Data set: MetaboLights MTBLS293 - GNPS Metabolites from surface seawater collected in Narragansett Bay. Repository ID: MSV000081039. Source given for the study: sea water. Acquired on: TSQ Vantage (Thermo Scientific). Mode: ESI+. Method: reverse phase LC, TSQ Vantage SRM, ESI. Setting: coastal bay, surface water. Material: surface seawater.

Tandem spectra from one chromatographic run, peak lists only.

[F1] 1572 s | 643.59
M/Z: 626.22; 608.22; 607.09; 609.20; 599.20; 627.32; 598.10; 607.72; 489.32; 503.36; 538.09; 400.46; 601.47; 590.18; 585.32; 585.84; 567.32; 612.99
int: 100.0; 83.3; 82.4; 80.5; 64.6; 46.1; 36.5; 35.4; 30.4; 30.3; 28.5; 26.6; 26.5; 26.0; 25.8; 25.3; 24.3; 23.1

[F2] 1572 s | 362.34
M/Z: 362.24; 280.28; 320.77; 226.72; 344.16; 245.34; 320.01; 319.16; 254.31; 196.35; 210.14; 306.18; 294.40; 249.21; 305.24; 123.14; 332.27; 345.02
int: 100.0; 94.1; 62.8; 34.7; 29.2; 26.6; 21.6; 20.4; 19.8; 19.1; 17.1; 16.7; 14.6; 13.4; 11.0; 10.8; 10.8; 10.8

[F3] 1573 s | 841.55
M/Z: 841.49; 822.94; 781.32; 772.85; 783.50; 497.35; 799.64; 533.40; 573.66; 704.69; 802.92; 481.03; 485.09; 705.28; 561.13; 737.46; 713.70; 721.38
int: 100.0; 76.8; 75.7; 41.8; 38.1; 36.2; 29.9; 26.8; 24.4; 17.8; 17.8; 14.0; 12.7; 12.7; 12.7; 12.0; 10.4; 9.2

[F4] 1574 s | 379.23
M/Z: 362.11; 379.38; 360.98; 361.60; 365.36; 266.33; 311.29; 282.33; 242.95; 287.02; 333.06; 271.62; 319.28; 291.48; 213.23; 269.14; 238.20; 351.30
int: 100.0; 15.3; 14.2; 11.0; 7.8; 6.1; 5.5; 4.1; 3.8; 3.5; 3.4; 3.4; 3.4; 3.3; 3.3; 3.2; 3.2; 3.1

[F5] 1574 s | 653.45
M/Z: 612.10; 593.27; 597.37; 653.39; 635.51; 384.41; 629.40; 607.17; 572.22; 634.83; 267.05; 630.03; 201.07; 401.23; 357.76; 596.11; 481.93; 416.22
int: 100.0; 26.0; 15.9; 14.6; 14.1; 10.9; 9.4; 8.6; 7.9; 6.4; 5.8; 5.4; 5.4; 5.4; 5.0; 4.6; 4.3; 4.2

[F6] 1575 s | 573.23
M/Z: 318.94; 270.90; 573.30; 555.07; 345.16; 316.95; 240.96; 198.93; 289.10; 489.21; 319.98; 346.02; 555.94; 466.92; 531.21; 478.39; 271.94; 513.16
int: 100.0; 77.2; 55.2; 29.2; 22.4; 15.5; 6.7; 6.2; 5.7; 5.3; 5.3; 5.3; 4.9; 4.9; 4.6; 4.5; 4.4; 3.9

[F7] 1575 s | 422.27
M/Z: 217.01; 120.93; 328.15; 341.26; 206.09; 232.14; 422.37
int: 100.0; 35.0; 29.7; 8.2; 8.0; 5.6; 5.0

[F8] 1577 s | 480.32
M/Z: 480.42; 367.20; 435.26; 461.34; 463.13; 451.43; 318.16; 399.18; 462.47; 313.23; 407.18; 439.15; 369.32; 392.43; 368.02; 420.16; 413.30; 409.23
int: 100.0; 34.3; 24.5; 23.1; 17.6; 15.1; 13.6; 13.3; 13.1; 11.7; 10.9; 10.0; 9.9; 9.1; 8.7; 8.7; 8.1; 8.0

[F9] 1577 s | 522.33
M/Z: 522.64; 398.41; 504.34; 377.73; 441.07; 462.23; 475.69; 477.24; 423.10; 463.38; 393.15; 429.99; 168.42; 486.83; 256.07; 418.40; 354.91; 505.37
int: 100.0; 35.1; 31.2; 30.3; 26.3; 24.1; 22.4; 21.0; 20.0; 19.7; 16.1; 15.7; 15.5; 14.1; 13.1; 12.7; 12.6; 12.1

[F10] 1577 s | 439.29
M/Z: 423.29; 422.29; 439.32; 421.28; 399.14
int: 100.0; 16.4; 5.4; 3.6; 3.2

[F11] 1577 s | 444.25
M/Z: 444.43; 426.06; 427.35; 386.62; 307.09; 334.28; 425.15; 267.31; 398.24; 400.56; 325.56; 277.57; 430.16; 384.72; 318.82; 336.97; 408.00; 442.45
int: 100.0; 51.4; 36.3; 32.7; 28.4; 24.5; 21.3; 18.3; 17.8; 15.7; 14.9; 14.6; 13.3; 12.5; 10.7; 10.6; 9.6; 9.3

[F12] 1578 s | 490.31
M/Z: 212.09; 490.57; 422.27; 194.88; 408.41; 473.24; 471.49; 444.18; 265.29; 472.25; 196.81; 377.34; 320.30; 414.49; 374.31; 209.24; 199.17; 435.30
int: 100.0; 93.1; 52.8; 47.2; 37.9; 30.2; 27.0; 25.5; 24.1; 21.8; 20.2; 17.5; 16.6; 15.1; 14.3; 13.5; 13.4; 12.8

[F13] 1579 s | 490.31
M/Z: 473.18; 446.04; 490.34; 423.09; 253.10; 431.37; 448.15; 449.23; 324.27; 269.91; 311.67; 452.79; 406.76; 411.34; 199.06; 445.37; 317.92; 455.00
int: 100.0; 49.2; 44.5; 43.2; 26.5; 26.5; 24.9; 20.6; 18.2; 17.1; 16.9; 16.9; 16.7; 15.6; 15.4; 13.6; 13.4; 12.6

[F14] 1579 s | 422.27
M/Z: 216.95; 341.16; 218.12; 328.27; 422.44; 120.95; 342.26; 405.35; 382.12; 385.12; 329.24; 406.26; 365.26; 387.95; 206.00; 335.13; 122.18; 404.18
int: 100.0; 85.3; 48.7; 47.2; 46.4; 45.6; 32.4; 14.7; 14.2; 13.5; 12.0; 10.6; 10.4; 9.2; 8.7; 8.3; 8.1; 7.4

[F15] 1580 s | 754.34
M/Z: 550.10; 644.10; 549.14; 643.08; 695.42; 694.83; 494.12; 636.90
int: 100.0; 23.7; 21.3; 5.9; 5.8; 4.5; 4.1; 3.2

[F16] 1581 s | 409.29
M/Z: 281.15; 409.22; 297.24; 391.25; 341.10; 349.18; 366.98; 364.26; 217.30; 368.19; 269.21; 259.01; 281.75; 253.16; 392.45; 225.25; 168.83; 223.07
int: 100.0; 71.3; 33.4; 31.9; 13.6; 13.5; 13.0; 10.9; 9.4; 8.9; 6.4; 6.3; 6.0; 6.0; 5.6; 4.5; 4.3; 4.3

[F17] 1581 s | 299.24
M/Z: 281.12; 299.33; 263.23; 109.04; 282.00; 253.22; 240.23; 284.27; 243.25; 110.96; 203.20; 211.23; 217.22; 137.19; 95.05; 162.89; 123.20; 119.03
int: 100.0; 77.4; 24.7; 23.1; 19.8; 18.5; 17.4; 14.0; 12.2; 11.7; 11.5; 11.4; 11.0; 10.7; 10.7; 10.5; 10.2; 9.4

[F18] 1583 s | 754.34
M/Z: 551.08; 550.19; 645.13; 549.08; 495.14; 644.10; 696.20
int: 100.0; 61.3; 28.4; 20.3; 9.5; 6.1; 3.9

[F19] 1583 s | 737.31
M/Z: 677.42; 737.54; 642.79; 643.29; 617.26; 693.11; 718.83; 654.45; 560.81; 464.21; 425.39; 722.32; 547.38; 707.96; 553.01; 655.20; 557.21; 608.66
int: 100.0; 64.0; 39.3; 38.5; 31.7; 25.9; 25.0; 20.1; 18.0; 17.4; 14.5; 13.5; 13.1; 12.0; 11.8; 11.8; 8.4; 8.3

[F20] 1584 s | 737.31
M/Z: 737.44; 677.88; 720.46; 678.57; 633.67; 679.23; 520.29; 534.18; 676.49; 644.03; 557.66; 490.95; 658.90; 465.16; 526.93; 457.46; 495.20; 638.17
int: 100.0; 74.1; 42.6; 42.3; 34.7; 33.3; 29.9; 26.8; 19.9; 19.1; 18.7; 18.2; 16.8; 15.5; 15.4; 13.8; 13.5; 13.4

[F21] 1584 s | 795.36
M/Z: 795.36; 735.38; 759.23; 615.45; 471.10; 734.53; 605.83; 736.82; 675.32; 772.73; 580.42; 649.16; 516.97; 660.49; 659.85; 613.26; 754.72; 555.42
int: 100.0; 87.8; 24.2; 19.0; 18.8; 15.9; 15.0; 13.8; 13.7; 11.8; 11.1; 10.4; 9.5; 9.2; 9.0; 8.6; 8.3; 7.6

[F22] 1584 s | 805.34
M/Z: 805.19; 787.37; 745.26; 616.85; 508.27; 655.43; 636.48; 786.54; 677.00; 588.24; 617.56; 466.33; 736.99; 722.40; 579.88; 543.28; 509.49; 320.95
int: 100.0; 62.0; 52.6; 23.2; 19.4; 18.5; 17.7; 16.9; 16.1; 14.6; 14.1; 13.2; 9.0; 8.6; 8.0; 7.6; 7.4; 6.4

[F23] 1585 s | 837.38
M/Z: 777.53; 837.69; 819.24; 777.01; 717.44; 804.61; 614.91; 581.99; 755.75; 776.44; 769.07; 782.29; 662.78; 663.32; 707.69; 647.36; 446.20; 801.78
int: 100.0; 94.3; 26.3; 20.3; 16.6; 16.3; 15.6; 13.1; 11.7; 11.1; 9.7; 7.1; 6.7; 6.5; 5.4; 5.4; 5.3; 5.1

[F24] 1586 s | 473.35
M/Z: 413.20; 431.15; 295.12; 455.31; 473.37; 135.06; 142.96; 353.23; 430.30; 456.29; 277.07; 415.26; 413.79; 454.01
int: 100.0; 96.0; 66.8; 23.7; 20.7; 9.8; 7.0; 6.8; 5.1; 5.0; 4.4; 4.3; 4.3; 3.4

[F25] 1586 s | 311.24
M/Z: 295.24; 137.12; 263.21; 110.89; 95.06; 123.13; 244.98; 271.57; 189.05; 238.66; 215.30; 231.10; 277.32; 253.16; 211.14; 292.21; 299.13; 163.04
int: 100.0; 62.1; 52.1; 50.4; 47.3; 44.1; 43.6; 41.5; 41.2; 38.3; 36.1; 35.6; 34.8; 34.7; 30.9; 29.7; 25.4; 23.6

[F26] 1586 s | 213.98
M/Z: 172.89; 214.16; 196.11; 195.23; 167.03; 171.09; 120.10; 158.11; 110.99; 118.91; 87.90; 90.84; 94.99; 131.02; 185.07; 153.99
int: 100.0; 57.5; 29.0; 11.7; 10.4; 8.6; 8.6; 5.7; 5.4; 5.1; 3.9; 3.5; 3.5; 3.3; 3.3; 3.3

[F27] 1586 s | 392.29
M/Z: 392.27; 149.11; 167.04; 280.09; 350.29; 150.01; 364.02; 374.42; 229.98; 310.27; 148.60; 333.31; 332.26; 349.09; 351.13; 167.94; 348.33; 363.41
int: 100.0; 70.0; 49.9; 42.0; 29.1; 26.2; 23.8; 23.0; 17.7; 15.6; 15.3; 12.3; 10.8; 10.1; 10.1; 9.8; 9.3; 8.5

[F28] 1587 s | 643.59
M/Z: 625.38; 549.08; 497.84; 584.21; 607.27; 624.77; 561.45; 493.26; 432.44; 264.33; 197.17; 598.53; 383.43; 557.21; 313.21; 422.02; 549.66; 419.98
int: 100.0; 57.9; 30.7; 23.9; 21.9; 20.4; 18.9; 18.1; 17.3; 15.6; 15.6; 14.2; 13.8; 13.8; 12.7; 12.7; 12.5; 10.8

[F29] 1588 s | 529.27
M/Z: 511.31; 303.18; 529.58; 285.29; 339.39; 501.29; 470.44; 482.61; 250.14; 178.06; 427.35; 512.01; 413.41; 393.16; 430.30; 484.11; 252.92; 240.98
int: 100.0; 43.4; 37.1; 27.5; 24.4; 23.9; 17.8; 17.6; 15.2; 14.3; 14.1; 13.4; 12.2; 12.0; 10.9; 10.9; 10.8; 10.3

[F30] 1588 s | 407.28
M/Z: 407.19; 295.14; 389.34; 281.15; 235.93; 293.09; 249.36; 361.23; 326.05; 279.21; 362.01; 371.40; 393.07; 337.18; 171.03; 267.20; 253.67; 282.07
int: 100.0; 72.7; 30.2; 29.0; 7.4; 7.2; 6.8; 6.6; 6.4; 5.6; 5.5; 5.4; 5.4; 5.2; 4.4; 3.7; 3.6; 3.5

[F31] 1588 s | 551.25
M/Z: 325.20; 551.28; 533.19; 491.31; 515.62; 295.20; 532.49; 519.20; 367.01; 403.12; 465.04; 419.05; 482.48; 301.12; 536.33; 450.43; 353.47; 411.92
int: 100.0; 53.9; 49.8; 34.8; 21.5; 17.8; 16.2; 11.3; 10.5; 10.1; 9.3; 7.5; 7.0; 7.0; 6.6; 6.6; 5.9; 5.9

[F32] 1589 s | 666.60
M/Z: 607.28; 606.44; 547.31; 524.14; 603.18; 666.67; 639.44; 563.29; 584.43; 642.64; 548.40; 587.21; 649.42; 486.31; 557.92; 624.35; 648.88; 622.34
int: 100.0; 29.3; 26.6; 13.6; 13.5; 12.1; 11.2; 10.6; 10.5; 9.6; 9.6; 9.5; 9.2; 8.9; 8.6; 8.1; 8.0; 7.4

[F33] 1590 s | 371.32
M/Z: 258.98; 147.08; 128.94; 240.85; 353.19; 329.09; 371.30; 110.81; 354.45; 302.10; 330.18; 315.07; 328.19; 337.18; 253.11
int: 100.0; 56.4; 49.2; 25.0; 20.2; 19.6; 18.9; 10.1; 8.7; 5.2; 4.4; 4.3; 4.1; 4.1; 3.4

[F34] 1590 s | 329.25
M/Z: 311.15; 329.30; 293.23; 269.15; 273.15; 283.04; 259.35; 223.14; 229.36; 163.15; 215.29; 187.08; 247.24; 175.02; 231.22; 287.25; 161.10; 147.06
int: 100.0; 42.8; 39.0; 23.1; 20.5; 19.9; 10.6; 10.4; 10.3; 10.0; 9.1; 8.3; 7.3; 7.2; 7.2; 7.1; 7.0; 6.9

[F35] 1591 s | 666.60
M/Z: 607.37; 608.26; 649.26; 649.97; 632.33; 547.25; 599.46; 635.19; 453.16; 427.12; 430.92; 565.50; 370.52; 435.41; 366.21; 539.08; 417.12; 610.25
int: 100.0; 52.4; 20.3; 19.0; 16.6; 16.1; 15.4; 14.4; 11.3; 11.0; 10.0; 9.7; 8.4; 8.3; 8.3; 8.1; 8.1; 8.0

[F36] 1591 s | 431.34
M/Z: 413.13; 431.26; 362.70; 413.65; 385.11; 371.39; 389.46; 395.10; 330.63; 349.27; 399.15; 387.39; 226.98
int: 100.0; 17.8; 9.8; 8.3; 8.2; 5.1; 5.0; 4.6; 4.5; 3.6; 3.4; 3.3; 3.2

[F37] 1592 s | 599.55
M/Z: 581.29; 367.40; 233.14; 582.21; 385.03; 414.13; 557.27; 501.25; 479.27; 421.08; 462.69; 562.62; 518.49; 199.10; 449.12; 555.79; 345.39; 483.14
int: 100.0; 85.4; 83.2; 76.0; 55.6; 45.0; 43.6; 43.4; 39.5; 39.2; 38.7; 36.7; 31.9; 31.8; 29.0; 27.1; 26.2; 26.2

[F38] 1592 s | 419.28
M/Z: 293.24; 419.29; 401.22; 400.40; 402.24; 294.19; 383.05; 364.37; 300.29; 363.36; 209.14; 175.94; 261.05; 377.40; 361.14; 333.14; 250.12; 330.21
int: 100.0; 75.3; 37.4; 26.6; 24.4; 21.6; 20.3; 13.5; 13.1; 12.8; 12.5; 12.5; 11.6; 11.5; 11.3; 11.0; 9.9; 8.4

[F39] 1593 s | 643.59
M/Z: 626.43; 599.02; 490.50; 584.78; 576.97; 514.25; 576.24; 215.22; 562.90; 626.98; 252.00; 567.31; 421.32; 315.79; 376.25; 539.73; 399.37; 454.34
int: 100.0; 80.8; 77.6; 66.5; 58.6; 50.0; 47.6; 45.6; 44.7; 44.5; 44.1; 43.2; 42.6; 41.6; 40.8; 36.3; 35.8; 35.0

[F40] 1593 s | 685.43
M/Z: 667.38; 649.71; 585.18; 608.31; 685.22; 676.16; 462.11; 656.43; 657.40; 641.48; 559.93; 639.44; 668.26; 624.02; 636.41; 387.34; 508.00; 634.51
int: 100.0; 72.2; 57.7; 44.7; 36.6; 36.4; 34.9; 32.3; 32.3; 31.2; 29.3; 27.2; 26.2; 22.9; 22.5; 21.6; 21.3; 20.4

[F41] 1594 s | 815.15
M/Z: 815.36; 769.50; 732.20; 755.59; 635.37; 797.22; 672.70; 609.34; 679.61; 796.43; 474.41; 636.81; 680.64; 440.61; 576.22; 428.26; 261.16; 465.31
int: 100.0; 12.4; 10.4; 8.7; 7.3; 6.7; 5.2; 4.5; 4.0; 3.7; 3.5; 3.5; 3.4; 3.3; 3.2; 2.9; 2.8; 2.8

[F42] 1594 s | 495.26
M/Z: 383.04; 453.14; 495.47; 477.45; 334.07; 317.11; 435.31; 463.03; 449.85; 427.08; 335.10; 333.23; 453.85; 215.26; 437.34; 382.32; 459.66; 433.39
int: 100.0; 26.8; 23.1; 19.0; 16.3; 10.1; 9.5; 8.6; 7.8; 7.7; 7.0; 6.4; 6.1; 5.3; 5.2; 5.0; 4.4; 4.3

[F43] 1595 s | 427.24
M/Z: 315.21; 301.03; 268.99; 167.08; 188.97; 409.33; 287.03; 302.20; 427.46; 384.84; 314.62; 410.14; 366.30; 359.15; 404.12; 385.59; 398.95; 408.46
int: 100.0; 69.1; 22.4; 19.7; 14.1; 9.7; 9.5; 8.8; 7.9; 7.5; 7.0; 6.3; 5.0; 4.9; 4.9; 4.3; 4.3; 3.8

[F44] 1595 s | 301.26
M/Z: 255.15; 173.02; 301.09; 283.28; 241.07; 259.16; 227.25; 189.13; 174.86; 171.17; 184.96; 284.14; 100.91; 166.09; 286.35; 258.36; 273.08; 200.38
int: 100.0; 88.6; 53.4; 43.0; 28.7; 26.0; 23.4; 17.0; 16.5; 11.8; 10.3; 9.9; 9.8; 9.8; 9.3; 8.6; 8.2; 7.5

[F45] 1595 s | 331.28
M/Z: 313.21; 331.18; 295.25; 281.17
int: 100.0; 19.5; 6.7; 5.2

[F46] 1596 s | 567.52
M/Z: 549.52; 567.32; 507.35; 430.90; 525.90; 498.80; 416.26; 520.99; 241.25; 550.32; 393.45; 548.68; 401.16; 214.45; 485.18; 362.48; 287.99; 304.26
int: 100.0; 66.7; 43.3; 42.1; 17.2; 14.2; 11.4; 11.4; 10.1; 9.3; 8.6; 8.3; 8.1; 8.0; 7.8; 7.6; 7.5; 7.2

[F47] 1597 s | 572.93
M/Z: 318.87; 316.95; 554.97; 270.94; 317.75; 273.19; 411.51; 473.15; 360.11; 554.25; 425.37; 534.86; 436.60; 527.38; 289.03
int: 100.0; 40.0; 10.2; 9.6; 7.4; 6.0; 5.1; 4.7; 4.4; 3.6; 3.5; 3.4; 3.4; 3.3; 3.2

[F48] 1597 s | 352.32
M/Z: 335.21; 334.33; 311.08; 317.34; 352.21; 299.39; 270.35
int: 100.0; 12.7; 12.5; 7.7; 6.5; 4.6; 3.5

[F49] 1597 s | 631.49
M/Z: 631.48; 573.28; 319.23; 375.21; 613.48; 232.96; 571.33; 511.33; 587.88; 331.10; 612.41; 612.93; 563.05; 574.10; 503.31; 314.91; 253.30; 534.31
int: 100.0; 74.4; 68.4; 37.4; 35.1; 31.4; 27.5; 21.3; 19.9; 19.3; 18.6; 18.4; 16.9; 16.5; 14.1; 13.4; 12.7; 12.3

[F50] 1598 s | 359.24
M/Z: 359.22; 317.93; 341.23; 344.06; 317.01; 276.26; 278.21; 316.17; 113.03; 340.02; 232.95; 313.94; 277.23; 302.28; 284.93; 173.22; 304.07; 270.21
int: 100.0; 38.6; 25.7; 13.5; 13.5; 12.7; 12.4; 8.1; 6.4; 6.2; 5.3; 4.4; 4.3; 4.2; 4.1; 4.0; 3.9; 3.9

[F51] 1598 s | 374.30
M/Z: 374.32; 356.29; 248.99; 357.04; 292.36; 200.06; 276.29; 259.06; 303.45; 333.06; 292.96; 314.33; 214.03; 331.24; 346.27; 306.26; 225.75; 344.26
int: 100.0; 18.9; 14.0; 7.5; 7.1; 5.5; 4.5; 4.3; 4.3; 4.0; 3.5; 3.5; 3.4; 3.4; 3.3; 2.8; 2.7; 2.7

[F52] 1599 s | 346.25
M/Z: 264.12; 200.09; 346.23; 118.02; 328.42; 265.27; 304.23
int: 100.0; 35.9; 27.7; 14.9; 6.0; 4.6; 3.8

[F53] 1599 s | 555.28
M/Z: 537.24; 329.14; 555.48; 536.44; 495.24; 311.38; 514.33; 469.35; 255.41; 511.04; 413.59; 436.63; 510.37; 487.01; 325.53; 281.35; 538.32; 450.56
int: 100.0; 47.7; 32.8; 29.3; 28.2; 19.1; 18.9; 16.5; 14.0; 12.7; 10.5; 10.5; 9.7; 9.6; 9.4; 8.7; 8.6; 8.4

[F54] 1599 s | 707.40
M/Z: 647.35; 587.29; 649.48; 516.37; 355.29; 570.70; 573.63; 661.88; 689.44; 651.99; 456.90; 470.42; 487.24; 230.87; 453.76; 396.06; 436.44; 209.14
int: 100.0; 22.0; 14.1; 10.4; 9.5; 9.4; 9.2; 8.8; 8.7; 8.6; 8.3; 8.1; 6.9; 6.9; 6.7; 6.1; 5.5; 5.0

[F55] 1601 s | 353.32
M/Z: 336.28; 335.29; 318.26; 353.31; 272.28; 216.94; 270.23; 334.69; 317.21; 227.01; 208.08; 200.19; 124.09; 150.18; 271.11; 308.21; 250.25; 312.07
int: 100.0; 61.4; 14.6; 12.5; 10.5; 9.7; 9.3; 9.0; 8.1; 6.9; 5.8; 4.1; 3.7; 3.6; 3.4; 3.2; 3.2; 3.1

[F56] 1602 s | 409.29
M/Z: 367.23; 409.27; 352.93; 281.19; 392.20; 391.32; 368.10; 297.09; 349.23; 364.05; 371.11; 231.08; 363.32; 321.17; 379.26; 171.04; 393.98; 246.32
int: 100.0; 97.9; 83.5; 82.1; 69.4; 64.1; 33.2; 26.6; 20.0; 18.3; 15.2; 14.7; 14.6; 12.8; 11.5; 10.7; 9.9; 9.4

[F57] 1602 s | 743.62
M/Z: 725.22; 683.14; 683.68; 707.94; 657.01; 734.41; 581.27; 531.67; 514.90; 743.26; 644.40; 397.20; 555.34; 487.32; 580.20; 607.71; 671.62; 435.28
int: 100.0; 73.4; 70.0; 64.0; 57.2; 38.9; 34.1; 33.3; 31.4; 29.3; 27.1; 25.0; 22.9; 21.9; 20.9; 19.1; 19.1; 18.4

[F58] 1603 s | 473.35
M/Z: 414.23; 457.26; 432.37; 433.39; 415.30; 456.31; 394.36; 458.24; 389.27; 392.32; 348.21; 357.30; 431.05; 430.27; 295.22; 397.20; 439.66; 440.37
int: 100.0; 92.5; 57.1; 38.2; 28.7; 22.5; 20.4; 19.3; 11.4; 11.2; 11.0; 10.0; 9.8; 9.4; 8.6; 8.1; 7.3; 7.2

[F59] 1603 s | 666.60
M/Z: 608.43; 548.34; 609.24; 650.51; 651.34; 599.34; 465.53; 633.46; 601.05; 636.63; 538.67; 355.42; 528.48; 611.35; 600.02; 623.64; 549.33; 443.18
int: 100.0; 85.5; 59.5; 38.4; 36.3; 33.8; 26.8; 26.3; 25.3; 23.4; 23.2; 22.8; 20.6; 19.2; 18.6; 17.5; 16.4; 16.3

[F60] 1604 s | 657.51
M/Z: 657.25; 599.29; 319.24; 611.33; 620.67; 597.44; 556.35; 640.26; 375.05; 555.36; 576.46; 311.30; 589.23; 574.48; 375.56; 613.33; 622.43; 528.23
int: 100.0; 46.6; 30.2; 21.6; 21.5; 20.3; 18.8; 15.5; 15.0; 14.7; 14.2; 12.2; 11.7; 11.5; 11.3; 10.1; 9.6; 9.5

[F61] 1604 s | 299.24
M/Z: 281.11; 299.18; 284.03; 253.14; 122.99; 217.30; 257.30; 258.00; 87.81; 193.31; 95.00; 197.10; 214.28; 133.15; 151.11; 270.16; 149.05; 282.36
int: 100.0; 98.2; 43.8; 36.7; 26.4; 22.4; 17.2; 14.9; 13.9; 13.7; 12.2; 12.0; 11.6; 10.7; 10.3; 10.1; 9.9; 9.8

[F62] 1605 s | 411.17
M/Z: 370.08; 369.07; 411.37; 394.26
int: 100.0; 29.1; 10.8; 3.2

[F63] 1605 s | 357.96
M/Z: 316.92; 358.22; 276.18; 340.07; 339.18; 315.92; 313.26; 312.12
int: 100.0; 16.3; 13.3; 9.4; 6.3; 4.8; 3.4; 3.0

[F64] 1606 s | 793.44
M/Z: 733.30; 793.41; 673.20; 656.74; 281.30; 607.40; 427.16; 613.50; 583.08; 463.07; 724.88; 775.48; 411.37; 537.26; 547.66
int: 100.0; 55.8; 19.4; 6.1; 5.5; 4.2; 4.2; 4.1; 3.5; 3.5; 3.3; 3.3; 3.1; 3.0; 3.0

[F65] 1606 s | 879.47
M/Z: 879.37; 819.51; 818.41; 835.17; 565.36; 763.28; 699.51; 759.69; 711.24; 706.29; 798.59; 685.52; 579.82; 758.55; 833.34; 757.45; 577.31; 517.15
int: 100.0; 34.7; 9.4; 5.0; 4.2; 4.0; 4.0; 3.3; 3.2; 3.0; 2.5; 2.0; 2.0; 1.7; 1.6; 1.4; 1.3; 1.2

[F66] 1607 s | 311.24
M/Z: 311.20; 293.19; 149.11; 261.26; 135.03; 163.19; 243.06; 142.94; 269.12; 177.07; 169.01; 296.05; 265.15; 151.05; 215.28; 229.19; 282.98; 108.89
int: 100.0; 35.8; 22.1; 21.9; 15.9; 14.8; 14.2; 14.2; 13.7; 12.9; 11.7; 10.9; 9.4; 8.7; 7.9; 7.9; 6.7; 6.0

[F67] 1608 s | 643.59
M/Z: 625.37; 643.38; 615.86; 606.89; 615.35; 575.10; 493.36; 582.10; 569.50; 519.32; 560.49; 602.06; 515.98; 345.32; 643.88; 583.40; 608.50; 599.31
int: 100.0; 64.8; 41.8; 41.3; 33.1; 29.4; 29.0; 28.4; 27.6; 25.8; 25.4; 23.0; 22.7; 20.0; 19.4; 18.5; 17.5; 17.1

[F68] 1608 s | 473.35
M/Z: 413.29; 431.21; 295.17; 473.33; 430.25; 135.00; 454.99; 432.05
int: 100.0; 78.5; 21.4; 10.2; 6.8; 5.8; 4.8; 3.1

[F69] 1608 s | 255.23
M/Z: 237.04; 219.14; 87.99; 255.15; 171.04; 185.01; 199.08; 234.27; 149.19; 173.18; 167.19; 213.17; 227.13; 214.05; 156.92; 205.13; 138.92; 124.91
int: 100.0; 26.7; 23.8; 16.3; 11.6; 9.6; 9.1; 8.7; 6.4; 5.7; 5.6; 5.4; 5.1; 5.0; 4.8; 4.2; 4.1; 4.1

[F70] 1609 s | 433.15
M/Z: 415.20; 391.12; 414.24; 433.38; 387.09; 265.95; 375.26; 408.93; 416.06; 137.05; 392.43; 409.86; 404.57; 374.28; 417.28; 344.19; 155.20; 346.40
int: 100.0; 76.9; 61.3; 42.7; 41.4; 39.3; 25.3; 19.8; 19.0; 18.7; 17.7; 16.1; 12.5; 12.4; 11.2; 10.8; 10.5; 9.1

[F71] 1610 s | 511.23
M/Z: 493.33; 511.38; 429.07; 430.23; 453.26; 492.31; 383.40; 424.66; 501.83; 465.38; 379.34; 348.40; 443.15; 441.56; 393.08; 468.20; 467.21; 200.90
int: 100.0; 63.1; 35.4; 32.9; 30.8; 30.1; 21.2; 18.4; 16.7; 15.1; 14.3; 14.0; 13.5; 12.6; 12.5; 12.2; 12.0; 12.0

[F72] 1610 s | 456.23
M/Z: 411.10; 456.40; 439.05; 289.18; 438.21; 437.38
int: 100.0; 13.7; 11.1; 5.4; 5.0; 3.6

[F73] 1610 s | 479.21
M/Z: 479.46; 396.39; 461.24; 367.22; 462.21; 419.18; 451.97; 330.96; 443.24; 337.67; 252.25; 410.50; 379.24; 332.17; 411.12; 438.43; 460.07; 243.93
int: 100.0; 79.1; 71.9; 52.9; 32.2; 28.9; 21.5; 17.5; 17.1; 16.6; 15.1; 14.8; 14.1; 14.0; 13.9; 13.1; 12.4; 11.3

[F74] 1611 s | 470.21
M/Z: 411.16; 470.59; 451.23; 453.26; 469.99; 452.41; 423.77; 357.13; 426.48; 428.15; 409.21; 292.39; 341.35
int: 100.0; 17.9; 12.8; 7.4; 7.3; 7.2; 6.6; 5.5; 5.2; 4.7; 4.1; 3.8; 3.2
